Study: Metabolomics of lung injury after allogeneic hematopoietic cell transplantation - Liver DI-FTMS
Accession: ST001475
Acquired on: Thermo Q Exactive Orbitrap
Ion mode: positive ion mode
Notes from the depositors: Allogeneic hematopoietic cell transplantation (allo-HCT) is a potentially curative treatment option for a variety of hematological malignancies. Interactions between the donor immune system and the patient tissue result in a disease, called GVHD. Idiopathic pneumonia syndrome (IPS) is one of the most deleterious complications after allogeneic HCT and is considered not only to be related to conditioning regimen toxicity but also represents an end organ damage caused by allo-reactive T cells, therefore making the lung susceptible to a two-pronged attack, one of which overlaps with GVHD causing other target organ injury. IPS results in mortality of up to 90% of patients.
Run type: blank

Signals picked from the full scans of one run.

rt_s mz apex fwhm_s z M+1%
361 489.394 8.1e5 167 1 38
361 545.457 7.9e5 312 1 24
361 423.431 7.8e5 317 1 36
361 1206.148 7.5e5 317 1 94
361 962.452 7.5e5 54 1 62
361 564.447 7.4e5 317 - -
361 161.096 7.1e5 301 - -
361 802.728 7.1e5 301 - -
361 564.470 7.0e5 317 - -
361 524.379 7.0e5 317 1 35
361 432.368 7.0e5 317 - -
361 1110.963 6.7e5 296 1 79
361 587.196 6.5e5 59 1 41
361 330.300 6.4e5 317 - -
361 1072.926 6.0e5 274 1 83
361 744.510 6.0e5 317 - -
361 608.473 5.8e5 317 1 37
361 647.253 5.7e5 43 1 30
361 648.380 5.7e5 280 - -
361 508.436 5.7e5 312 - -
361 663.454 5.6e5 317 - -
361 480.353 5.6e5 317 - -
361 1123.958 5.4e5 312 1 93
361 543.441 5.3e5 54 1 38
361 332.316 5.2e5 183 - -
361 1128.315 5.2e5 317 - -
361 788.537 5.1e5 317 1 45
361 494.405 5.1e5 317 - -
361 665.656 4.8e5 317 - -
361 384.223 4.8e5 317 - -
361 173.449 4.7e5 97 - -
361 533.457 4.7e5 167 1 53
361 450.379 4.5e5 317 - -
361 514.410 4.5e5 312 - -
361 651.248 4.5e5 65 - -
361 511.224 4.4e5 48 - -
361 608.385 4.3e5 263 - -
361 626.484 4.3e5 274 - -
361 1203.334 4.1e5 317 - -
361 1108.984 4.1e5 70 1 96
